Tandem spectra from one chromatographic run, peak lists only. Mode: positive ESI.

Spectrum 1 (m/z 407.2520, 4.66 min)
* 139.052; 0.489
* 187.108; 0.461
* 195.140; 0.596
* 223.203; 0.418
* 264.051; 0.440
* 277.141; 0.815
* 314.676; 0.411
* 377.230; 0.404
* 405.238; 0.426
* 407.250; 1.000

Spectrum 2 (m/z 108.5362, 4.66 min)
* 98.515; 1.000

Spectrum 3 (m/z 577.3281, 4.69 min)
* 89.059; 1.000
* 111.072; 0.497
* 124.080; 0.961
* 125.081; 0.497
* 199.124; 0.928
* 258.163; 0.575
* 265.164; 0.503
* 526.290; 0.503
* 575.316; 0.614
* 577.335; 0.994

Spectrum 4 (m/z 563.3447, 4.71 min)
* 89.062; 0.686
* 111.042; 0.486
* 133.086; 1.000
* 146.092; 0.724
* 166.089; 0.433
* 177.111; 0.824
* 199.127; 0.505
* 221.148; 0.500
* 561.340; 0.771
* 563.346; 0.605

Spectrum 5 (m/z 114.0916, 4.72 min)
* 82.540; 0.250
* 114.091; 1.000

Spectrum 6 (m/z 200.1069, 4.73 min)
* 109.049; 0.521
* 135.048; 0.378
* 158.960; 0.235
* 177.979; 0.302
* 183.148; 0.647
* 194.885; 0.050
* 200.105; 1.000

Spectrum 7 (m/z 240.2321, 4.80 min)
* 129.088; 0.469
* 135.094; 0.518
* 139.149; 0.350
* 158.141; 0.294
* 163.074; 0.336
* 170.093; 0.315
* 180.083; 0.455
* 204.117; 0.441
* 210.093; 0.371
* 240.231; 1.000

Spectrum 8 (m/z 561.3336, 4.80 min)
* 87.045; 0.625
* 89.059; 1.000
* 133.087; 0.786
* 149.092; 0.750
* 165.132; 0.598
* 243.149; 0.589
* 273.187; 0.607
* 285.792; 0.625
* 410.405; 0.839
* 435.231; 0.598

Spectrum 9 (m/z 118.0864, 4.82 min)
* 113.965; 0.146
* 118.086; 1.000

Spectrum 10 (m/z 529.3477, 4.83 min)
* 89.061; 0.306
* 160.087; 0.268
* 232.133; 0.241
* 317.706; 0.234
* 407.704; 0.241
* 511.300; 0.402
* 518.996; 0.241
* 527.290; 0.268
* 527.336; 0.441
* 529.350; 1.000

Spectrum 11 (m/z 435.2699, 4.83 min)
* 111.047; 0.519
* 163.082; 0.496
* 164.111; 0.519
* 205.121; 0.504
* 245.138; 0.489
* 263.073; 0.437
* 293.162; 0.452
* 317.065; 0.481
* 321.017; 0.459
* 435.268; 1.000

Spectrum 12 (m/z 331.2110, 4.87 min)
* 125.097; 0.893
* 149.059; 0.443
* 177.086; 0.237
* 189.112; 1.000
* 230.162; 0.292
* 234.130; 0.241
* 277.218; 0.443
* 281.223; 0.360
* 295.196; 0.289
* 313.205; 0.775

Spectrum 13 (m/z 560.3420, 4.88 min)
* 168.103; 0.798
* 169.105; 0.724
* 195.141; 0.734
* 255.087; 0.670
* 277.147; 0.681
* 374.021; 1.000
* 412.304; 0.734
* 428.181; 0.670
* 505.324; 0.883
* 525.296; 0.649

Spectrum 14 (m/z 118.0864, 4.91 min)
* 117.515; 0.514
* 118.084; 1.000
* 118.104; 0.340

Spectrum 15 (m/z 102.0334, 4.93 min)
* 88.023; 1.000
* 92.062; 0.131
* 97.032; 0.258
* 100.032; 0.288

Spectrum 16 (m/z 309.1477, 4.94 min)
* 76.041; 0.218
* 107.049; 0.321
* 137.055; 0.321
* 149.097; 0.191
* 169.089; 0.205
* 187.062; 0.199
* 235.073; 0.396
* 235.211; 0.210
* 267.099; 0.202
* 309.152; 1.000

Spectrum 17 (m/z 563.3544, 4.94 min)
* 142.131; 0.463
* 175.111; 0.485
* 256.133; 0.515
* 262.027; 0.530
* 263.083; 0.560
* 322.194; 0.485
* 393.393; 0.560
* 560.332; 0.791
* 561.334; 0.687
* 563.352; 1.000

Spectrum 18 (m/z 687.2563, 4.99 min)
* 176.083; 0.579
* 199.146; 0.496
* 224.920; 0.521
* 265.086; 0.512
* 265.160; 0.521
* 277.170; 0.496
* 640.076; 0.570
* 685.324; 0.537
* 685.399; 0.628
* 687.260; 1.000

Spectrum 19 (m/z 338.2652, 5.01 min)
* 97.068; 0.103
* 139.116; 0.091
* 209.043; 0.116
* 245.190; 0.095
* 273.161; 0.103
* 276.959; 0.124
* 277.956; 0.091
* 303.216; 0.097
* 316.881; 0.091
* 338.262; 1.000

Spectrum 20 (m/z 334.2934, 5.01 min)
* 99.084; 0.438
* 131.956; 0.489
* 149.056; 0.380
* 151.062; 0.394
* 267.084; 0.482
* 279.137; 0.438
* 283.237; 0.431
* 293.159; 0.416
* 298.273; 0.569
* 334.291; 1.000

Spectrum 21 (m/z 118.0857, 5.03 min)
* 81.093; 0.385
* 118.086; 1.000

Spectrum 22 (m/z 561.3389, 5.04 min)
* 118.067; 0.678
* 121.098; 0.767
* 371.251; 0.700
* 398.036; 0.633
* 440.275; 0.633
* 496.076; 0.667
* 505.355; 0.633
* 528.395; 0.633
* 559.746; 0.700
* 561.341; 1.000

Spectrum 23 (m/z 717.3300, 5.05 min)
* 104.054; 0.447
* 133.087; 0.489
* 177.055; 0.362
* 264.158; 0.447
* 336.873; 0.511
* 399.254; 0.376
* 433.272; 0.447
* 503.199; 0.461
* 696.365; 0.447
* 717.328; 1.000

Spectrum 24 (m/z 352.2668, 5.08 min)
* 98.983; 1.000
* 126.097; 0.650
* 127.072; 0.588
* 135.115; 0.675
* 146.049; 0.650
* 199.000; 0.813
* 230.099; 0.850
* 237.090; 0.750
* 332.317; 0.713
* 342.670; 0.713

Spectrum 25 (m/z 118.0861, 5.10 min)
* 117.112; 0.456
* 118.089; 1.000

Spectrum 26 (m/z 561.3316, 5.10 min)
* 213.106; 1.000
* 227.130; 0.545
* 277.137; 0.418
* 355.208; 0.430
* 369.223; 0.521
* 387.241; 0.545
* 417.231; 0.436
* 510.004; 0.473
* 516.245; 0.412
* 525.295; 0.412

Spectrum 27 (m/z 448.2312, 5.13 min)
* 113.060; 0.833
* 157.085; 0.875
* 203.129; 0.847
* 227.129; 0.847
* 274.104; 0.889
* 280.131; 0.764
* 363.178; 0.833
* 405.191; 0.917
* 408.073; 1.000
* 430.319; 0.819

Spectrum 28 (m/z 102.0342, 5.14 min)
* 88.021; 1.000
* 97.029; 0.658

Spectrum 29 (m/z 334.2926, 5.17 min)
* 111.080; 0.376
* 123.114; 0.357
* 149.058; 0.382
* 164.152; 0.433
* 191.171; 0.401
* 268.268; 0.369
* 273.190; 0.446
* 298.271; 0.388
* 301.093; 0.414
* 334.296; 1.000

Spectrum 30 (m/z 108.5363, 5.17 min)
* 90.943; 0.284
* 98.512; 1.000

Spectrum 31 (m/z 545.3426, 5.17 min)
* 117.091; 0.372
* 125.090; 0.343
* 161.097; 0.349
* 163.148; 0.401
* 200.149; 0.355
* 373.167; 0.372
* 429.268; 0.465
* 480.351; 0.477
* 507.489; 0.360
* 545.341; 1.000

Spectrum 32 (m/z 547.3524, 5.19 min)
* 167.110; 0.454
* 209.113; 0.447
* 306.218; 0.468
* 324.192; 0.468
* 329.995; 0.518
* 382.804; 0.461
* 383.216; 0.426
* 387.247; 0.433
* 545.342; 1.000
* 547.346; 0.681

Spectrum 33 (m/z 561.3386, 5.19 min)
* 133.091; 0.403
* 199.093; 0.347
* 245.146; 0.386
* 302.179; 0.381
* 337.114; 0.398
* 376.459; 0.386
* 409.194; 0.358
* 444.085; 0.369
* 460.267; 0.381
* 561.337; 1.000

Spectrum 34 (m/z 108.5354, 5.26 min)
* 88.509; 0.270
* 92.126; 0.176
* 96.009; 0.348
* 98.008; 0.304
* 98.513; 1.000

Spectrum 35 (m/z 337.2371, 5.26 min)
* 106.070; 0.875
* 124.996; 0.843
* 169.123; 0.890
* 185.101; 0.906
* 191.143; 0.859
* 219.094; 0.813
* 272.146; 1.000
* 274.216; 0.843
* 285.140; 0.890
* 297.134; 0.937

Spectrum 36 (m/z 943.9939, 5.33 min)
* 193.132; 0.453
* 203.121; 0.508
* 233.018; 0.430
* 287.168; 0.523
* 323.190; 0.453
* 381.292; 0.484
* 768.186; 0.453
* 788.769; 0.469
* 814.672; 0.594
* 943.989; 1.000

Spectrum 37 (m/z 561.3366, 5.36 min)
* 95.055; 1.000
* 211.129; 0.600
* 271.720; 0.600
* 299.262; 0.684
* 375.029; 0.631
* 380.206; 0.600
* 383.227; 0.642
* 393.200; 0.610
* 445.264; 0.947
* 507.336; 0.737

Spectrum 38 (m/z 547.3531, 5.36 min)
* 118.069; 0.717
* 135.098; 0.737
* 213.147; 0.586
* 319.189; 0.626
* 431.282; 0.647
* 437.190; 1.000
* 438.343; 0.667
* 440.202; 0.687
* 511.325; 0.596
* 545.340; 0.697

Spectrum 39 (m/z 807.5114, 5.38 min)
* 126.053; 0.127
* 221.061; 0.073
* 290.241; 0.137
* 335.301; 0.253
* 393.310; 1.000
* 394.312; 0.408
* 395.309; 0.086
* 437.192; 0.107
* 687.480; 0.080
* 807.516; 0.081

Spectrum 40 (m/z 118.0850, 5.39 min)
* 107.454; 0.405
* 118.088; 1.000

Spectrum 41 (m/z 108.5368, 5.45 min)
* 96.008; 1.000
* 98.014; 0.597
* 99.094; 0.284
* 99.949; 0.672

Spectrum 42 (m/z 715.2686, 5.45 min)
* 132.997; 0.299
* 145.028; 0.332
* 177.054; 1.000
* 201.089; 0.304
* 247.072; 0.299
* 283.153; 0.310
* 473.284; 0.299
* 513.625; 0.370
* 519.698; 0.304
* 626.275; 0.299

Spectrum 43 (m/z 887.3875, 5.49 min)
* 195.127; 0.162
* 278.867; 0.153
* 285.174; 0.158
* 311.121; 0.160
* 328.090; 0.155
* 350.892; 0.148
* 419.007; 0.164
* 507.367; 0.148
* 867.426; 0.173
* 887.389; 1.000

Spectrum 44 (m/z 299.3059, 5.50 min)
* 136.089; 0.569
* 163.074; 0.406
* 177.115; 0.537
* 247.176; 0.447
* 255.223; 0.480
* 268.259; 0.642
* 269.267; 0.366
* 281.143; 0.439
* 281.193; 0.415
* 299.309; 1.000

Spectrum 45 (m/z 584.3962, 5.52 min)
* 120.955; 0.252
* 143.107; 0.206
* 191.114; 0.267
* 227.132; 0.252
* 280.990; 0.206
* 284.188; 1.000
* 317.207; 0.229
* 451.197; 0.191
* 549.344; 0.191
* 551.368; 0.233

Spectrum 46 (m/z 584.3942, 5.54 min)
* 127.076; 0.151
* 143.114; 0.133
* 205.158; 0.133
* 284.188; 1.000
* 284.238; 0.156
* 285.189; 0.476
* 327.234; 0.144
* 438.148; 0.135
* 576.343; 0.158
* 582.305; 0.142

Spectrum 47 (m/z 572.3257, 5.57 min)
* 120.954; 0.350
* 141.092; 0.266
* 155.112; 0.277
* 159.823; 0.230
* 177.110; 0.215
* 259.113; 0.248
* 289.141; 1.000
* 290.238; 0.307
* 306.165; 0.252
* 555.310; 0.285

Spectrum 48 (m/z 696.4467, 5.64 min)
* 140.072; 0.079
* 183.175; 0.233
* 223.132; 0.101
* 263.238; 0.117
* 324.195; 0.125
* 324.997; 0.094
* 340.217; 1.000
* 341.217; 0.150
* 345.183; 0.177
* 427.285; 0.081

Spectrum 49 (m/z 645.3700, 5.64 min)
* 89.061; 0.094
* 95.086; 0.123
* 149.062; 0.207
* 183.173; 1.000
* 184.178; 0.166
* 305.176; 0.135
* 307.113; 0.117
* 323.189; 0.084
* 590.378; 0.086
* 629.412; 0.092

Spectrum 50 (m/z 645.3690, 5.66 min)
* 123.116; 0.135
* 177.100; 0.120
* 183.176; 1.000
* 184.173; 0.182
* 185.120; 0.199
* 294.218; 0.125
* 305.181; 0.149
* 345.168; 0.137
* 385.094; 0.123
* 444.244; 0.123

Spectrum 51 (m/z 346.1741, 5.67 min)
* 144.993; 0.165
* 145.068; 0.143
* 163.003; 1.000
* 181.010; 0.227
* 205.075; 0.172
* 224.170; 0.138
* 255.173; 0.158
* 256.234; 0.140
* 329.287; 0.134
* 344.387; 0.143

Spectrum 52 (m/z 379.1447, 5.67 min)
* 112.096; 0.458
* 121.060; 0.450
* 124.078; 0.450
* 209.123; 0.504
* 214.987; 1.000
* 232.998; 0.458
* 239.126; 0.802
* 240.179; 0.557
* 344.985; 0.473
* 379.149; 0.702

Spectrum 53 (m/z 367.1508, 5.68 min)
* 93.077; 0.151
* 95.081; 0.116
* 123.081; 0.116
* 166.979; 0.194
* 168.980; 0.137
* 245.151; 0.173
* 301.101; 0.114
* 328.180; 0.130
* 339.194; 0.153
* 367.153; 1.000

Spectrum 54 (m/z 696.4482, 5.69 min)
* 190.127; 0.311
* 205.124; 0.322
* 211.137; 0.311
* 224.138; 0.413
* 245.071; 0.337
* 340.217; 1.000
* 367.149; 0.643
* 449.297; 0.326
* 491.230; 0.326
* 693.445; 0.459

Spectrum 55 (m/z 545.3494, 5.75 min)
* 97.062; 0.848
* 109.065; 0.987
* 184.104; 0.823
* 219.194; 0.734
* 285.160; 0.759
* 333.202; 1.000
* 429.247; 0.937
* 463.274; 0.759
* 527.318; 0.835
* 545.344; 0.835

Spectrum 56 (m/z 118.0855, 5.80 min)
* 116.972; 0.140
* 118.086; 1.000

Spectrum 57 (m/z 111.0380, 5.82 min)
* 79.022; 0.892
* 96.011; 1.000
* 97.027; 0.771
* 101.978; 0.241
* 102.032; 0.650

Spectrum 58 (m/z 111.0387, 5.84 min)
* 87.004; 0.819
* 96.009; 1.000
* 97.029; 0.792

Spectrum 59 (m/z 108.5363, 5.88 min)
* 80.059; 0.385
* 87.002; 0.268
* 89.712; 0.176
* 98.512; 1.000
* 99.530; 0.268

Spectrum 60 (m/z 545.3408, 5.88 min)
* 169.125; 0.411
* 211.132; 0.307
* 313.180; 0.327
* 319.199; 0.292
* 329.117; 0.352
* 392.223; 0.391
* 394.182; 0.307
* 490.319; 0.342
* 543.325; 0.505
* 545.348; 1.000

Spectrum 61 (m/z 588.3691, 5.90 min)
* 89.059; 0.289
* 135.117; 0.310
* 137.132; 0.300
* 176.077; 0.350
* 227.127; 0.315
* 294.051; 0.335
* 313.279; 0.411
* 314.303; 0.325
* 531.277; 0.340
* 588.376; 1.000

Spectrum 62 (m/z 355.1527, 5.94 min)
* 100.048; 0.216
* 139.109; 0.242
* 142.937; 0.428
* 275.195; 0.189
* 287.161; 0.201
* 302.683; 0.212
* 317.210; 0.246
* 331.193; 0.439
* 335.222; 0.220
* 355.152; 1.000

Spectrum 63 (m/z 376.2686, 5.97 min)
* 123.081; 0.537
* 125.094; 0.546
* 127.074; 0.528
* 217.146; 0.972
* 231.240; 0.509
* 253.211; 1.000
* 293.203; 0.556
* 356.121; 0.491
* 357.225; 0.593
* 359.233; 0.621

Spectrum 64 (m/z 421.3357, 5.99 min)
* 108.086; 0.292
* 126.053; 0.471
* 167.117; 0.262
* 217.118; 0.233
* 278.211; 0.229
* 318.276; 0.363
* 363.333; 0.825
* 364.699; 0.271
* 373.710; 0.267
* 421.337; 1.000

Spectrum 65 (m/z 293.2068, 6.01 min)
* 97.097; 0.383
* 109.101; 0.323
* 127.146; 0.329
* 151.084; 0.467
* 157.128; 0.353
* 163.112; 0.323
* 176.975; 0.353
* 275.201; 0.377
* 291.269; 0.281
* 293.204; 1.000

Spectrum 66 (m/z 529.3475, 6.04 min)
* 147.125; 0.262
* 151.114; 0.262
* 190.174; 0.280
* 209.120; 0.276
* 378.255; 0.280
* 397.306; 0.280
* 399.286; 0.276
* 422.830; 0.276
* 527.312; 0.293
* 529.348; 1.000

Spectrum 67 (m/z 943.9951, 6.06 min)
* 171.101; 0.272
* 251.102; 0.277
* 284.158; 0.272
* 285.174; 0.393
* 309.294; 0.296
* 357.154; 0.252
* 362.202; 0.277
* 473.336; 0.252
* 747.153; 0.306
* 943.993; 1.000

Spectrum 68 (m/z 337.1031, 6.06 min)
* 163.023; 0.188
* 176.069; 0.218
* 185.160; 0.306
* 215.131; 0.224
* 263.867; 0.271
* 277.098; 0.323
* 293.104; 0.259
* 295.197; 0.294
* 322.176; 0.335
* 337.104; 1.000

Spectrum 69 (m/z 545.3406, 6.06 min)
* 105.069; 0.308
* 210.157; 0.308
* 235.132; 0.317
* 243.155; 0.322
* 243.199; 0.418
* 297.237; 0.336
* 403.244; 0.495
* 434.908; 0.312
* 516.332; 0.317
* 545.348; 1.000

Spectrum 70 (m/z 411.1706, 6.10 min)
* 221.147; 0.248
* 225.153; 0.286
* 259.162; 0.286
* 261.170; 0.733
* 287.189; 0.340
* 312.118; 0.256
* 331.214; 0.878
* 349.224; 0.267
* 393.163; 0.511
* 411.169; 1.000

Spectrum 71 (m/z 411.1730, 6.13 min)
* 105.087; 0.259
* 123.121; 0.388
* 151.114; 0.335
* 193.121; 0.281
* 209.136; 0.263
* 261.172; 0.344
* 331.212; 0.638
* 349.224; 0.299
* 379.257; 0.317
* 411.170; 1.000

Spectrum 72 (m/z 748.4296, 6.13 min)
* 243.121; 0.126
* 297.240; 1.000
* 298.239; 0.277
* 372.242; 0.138
* 377.194; 0.439
* 377.277; 0.128
* 411.177; 0.201
* 458.217; 0.140
* 652.422; 0.128
* 667.436; 0.266

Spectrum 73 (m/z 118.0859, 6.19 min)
* 108.251; 0.044
* 118.087; 1.000

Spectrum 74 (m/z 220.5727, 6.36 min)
* 105.032; 0.616
* 109.103; 0.500
* 160.095; 0.554
* 163.078; 0.598
* 179.007; 0.688
* 180.001; 0.518
* 200.129; 0.571
* 209.064; 0.821
* 218.075; 1.000
* 219.065; 0.518

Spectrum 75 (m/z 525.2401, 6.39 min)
* 89.061; 0.528
* 109.101; 0.544
* 150.104; 0.608
* 177.142; 0.488
* 217.151; 0.552
* 229.195; 0.488
* 237.182; 0.496
* 276.205; 0.496
* 443.332; 1.000
* 525.241; 0.920

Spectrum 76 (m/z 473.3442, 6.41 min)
* 124.080; 0.242
* 155.109; 0.189
* 177.071; 0.205
* 217.165; 0.185
* 225.192; 0.185
* 247.171; 0.202
* 411.974; 0.192
* 425.159; 0.189
* 453.290; 0.245
* 473.343; 1.000

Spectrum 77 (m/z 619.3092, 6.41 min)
* 155.101; 0.066
* 165.132; 0.057
* 186.117; 0.057
* 219.215; 0.077
* 239.085; 0.094
* 307.263; 0.058
* 309.128; 0.057
* 499.357; 0.112
* 539.342; 0.059
* 619.309; 1.000

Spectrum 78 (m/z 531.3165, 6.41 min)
* 133.086; 0.350
* 144.077; 0.259
* 258.911; 0.219
* 316.853; 0.259
* 413.266; 0.325
* 451.363; 1.000
* 452.366; 0.303
* 469.369; 0.231
* 471.343; 0.228
* 529.349; 0.438

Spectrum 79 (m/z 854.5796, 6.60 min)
* 237.136; 0.496
* 241.222; 0.549
* 275.211; 0.487
* 332.330; 0.708
* 333.343; 0.522
* 423.271; 0.504
* 739.992; 0.531
* 842.148; 0.522
* 846.144; 0.549
* 854.581; 1.000

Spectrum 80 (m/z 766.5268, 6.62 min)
* 89.061; 0.245
* 121.065; 0.354
* 133.082; 0.235
* 165.089; 0.263
* 179.116; 0.260
* 291.225; 0.281
* 366.128; 0.314
* 449.373; 0.224
* 668.849; 0.300
* 766.524; 1.000

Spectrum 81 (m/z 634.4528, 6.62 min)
* 85.099; 0.151
* 89.060; 0.149
* 133.086; 0.339
* 148.094; 0.149
* 247.204; 0.184
* 291.224; 0.215
* 335.260; 0.215
* 379.245; 0.164
* 631.434; 0.160
* 634.448; 1.000

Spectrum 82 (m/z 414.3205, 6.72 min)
* 121.065; 0.445
* 131.072; 0.484
* 166.099; 0.476
* 177.110; 0.445
* 271.154; 1.000
* 272.153; 0.438
* 297.279; 0.836
* 319.225; 0.476
* 395.181; 0.570
* 409.271; 0.516

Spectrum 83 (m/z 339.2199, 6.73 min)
* 85.101; 1.000
* 149.126; 0.468
* 239.111; 0.440
* 241.175; 0.358
* 261.126; 0.367
* 291.194; 0.587
* 303.240; 0.486
* 305.241; 0.495
* 327.176; 0.504
* 337.103; 0.734

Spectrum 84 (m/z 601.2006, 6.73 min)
* 87.044; 0.271
* 102.066; 0.287
* 133.085; 0.490
* 233.077; 0.395
* 341.196; 0.275
* 342.762; 0.319
* 377.165; 0.343
* 381.088; 0.319
* 479.160; 0.359
* 601.203; 1.000

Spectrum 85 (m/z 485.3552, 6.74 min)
* 133.087; 0.774
* 202.103; 0.709
* 210.113; 0.871
* 329.212; 0.645
* 340.216; 0.796
* 394.758; 0.925
* 445.151; 0.903
* 447.203; 0.656
* 450.792; 1.000
* 478.967; 0.709

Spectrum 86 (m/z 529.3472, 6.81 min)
* 133.084; 0.772
* 137.130; 0.551
* 139.069; 0.471
* 376.193; 0.603
* 436.781; 0.485
* 509.398; 0.559
* 521.508; 0.500
* 526.420; 0.559
* 527.327; 0.618
* 529.351; 1.000

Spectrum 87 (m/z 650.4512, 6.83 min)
* 89.074; 0.118
* 120.089; 0.121
* 149.126; 0.118
* 553.443; 0.136
* 570.452; 0.141
* 596.446; 0.116
* 631.384; 0.130
* 647.405; 0.263
* 648.418; 0.152
* 650.452; 1.000

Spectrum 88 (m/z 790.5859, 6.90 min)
* 133.086; 0.238
* 141.168; 0.281
* 325.270; 0.275
* 326.267; 0.318
* 397.251; 0.174
* 427.220; 0.256
* 636.475; 0.171
* 773.570; 0.213
* 787.475; 0.189
* 790.585; 1.000

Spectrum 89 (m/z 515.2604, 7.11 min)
* 100.112; 0.123
* 102.067; 0.134
* 146.057; 0.125
* 146.097; 0.117
* 326.759; 0.149
* 356.294; 0.125
* 435.367; 0.355
* 454.188; 0.121
* 513.353; 0.440
* 515.264; 1.000

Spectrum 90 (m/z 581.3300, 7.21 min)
* 80.054; 0.072
* 93.071; 0.071
* 146.097; 0.088
* 359.207; 0.077
* 409.974; 0.085
* 420.906; 0.072
* 501.377; 1.000
* 502.376; 0.220
* 561.911; 0.070
* 579.397; 0.115

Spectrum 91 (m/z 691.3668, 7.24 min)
* 89.060; 0.033
* 177.113; 0.049
* 188.110; 0.034
* 378.305; 0.034
* 571.418; 0.114
* 572.415; 0.060
* 589.428; 0.053
* 590.431; 0.041
* 591.429; 0.067
* 691.366; 1.000

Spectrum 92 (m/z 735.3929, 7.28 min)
* 133.082; 0.107
* 177.113; 0.173
* 221.132; 0.118
* 319.224; 0.118
* 354.783; 0.107
* 406.239; 0.133
* 567.093; 0.113
* 693.764; 0.113
* 729.209; 0.111
* 735.390; 1.000

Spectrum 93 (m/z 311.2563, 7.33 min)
* 93.071; 0.949
* 95.083; 0.785
* 135.050; 0.696
* 150.065; 0.608
* 160.989; 0.696
* 168.036; 1.000
* 191.993; 0.658
* 209.107; 0.684
* 269.180; 0.772
* 271.068; 0.734

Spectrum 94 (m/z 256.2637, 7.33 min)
* 83.085; 0.310
* 117.088; 0.276
* 126.027; 0.286
* 135.115; 0.295
* 138.907; 0.300
* 168.983; 0.181
* 173.093; 0.252
* 245.168; 0.214
* 256.266; 1.000

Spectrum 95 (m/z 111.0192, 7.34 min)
* 96.009; 0.550
* 99.015; 1.000
* 99.114; 0.500
* 100.008; 0.967
* 107.022; 0.850

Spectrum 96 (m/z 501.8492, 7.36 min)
* 89.062; 0.809
* 133.084; 1.000
* 177.113; 0.529
* 193.105; 0.537
* 291.876; 0.654
* 330.236; 0.779
* 490.855; 0.632
* 493.328; 0.566
* 493.837; 0.596
* 501.856; 0.765

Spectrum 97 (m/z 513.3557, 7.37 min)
* 177.118; 0.582
* 188.106; 0.713
* 221.137; 0.771
* 278.171; 0.574
* 298.678; 0.656
* 324.180; 0.558
* 397.270; 1.000
* 429.319; 0.647
* 437.220; 0.590
* 461.764; 0.558

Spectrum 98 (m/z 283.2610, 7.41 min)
* 81.067; 0.495
* 97.064; 0.504
* 109.098; 0.624
* 113.060; 0.688
* 149.135; 0.624
* 153.127; 0.615
* 167.076; 0.486
* 219.211; 0.605
* 237.222; 1.000
* 248.240; 0.523

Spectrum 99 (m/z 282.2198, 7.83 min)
* 97.101; 0.191
* 106.065; 0.309
* 163.145; 0.178
* 173.096; 0.204
* 176.975; 0.309
* 177.163; 0.252
* 211.132; 0.330
* 224.139; 0.222
* 262.165; 0.244
* 282.221; 1.000

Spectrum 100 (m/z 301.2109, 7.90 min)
* 82.945; 0.286
* 98.113; 0.332
* 128.154; 0.457
* 240.241; 0.314
* 241.246; 0.366
* 254.177; 0.406
* 276.258; 0.337
* 277.267; 0.520
* 283.174; 0.486
* 301.209; 1.000

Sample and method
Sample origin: Homo sapiens
MS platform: maXis
Study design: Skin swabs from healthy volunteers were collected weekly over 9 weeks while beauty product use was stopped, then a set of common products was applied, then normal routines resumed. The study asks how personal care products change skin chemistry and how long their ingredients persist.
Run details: material: skin swab, Face; time: week 8.5; treatment: personal products resumed; clinical group: healthy; method: C18 positive ESI, maXis Q-TOF
Dataset: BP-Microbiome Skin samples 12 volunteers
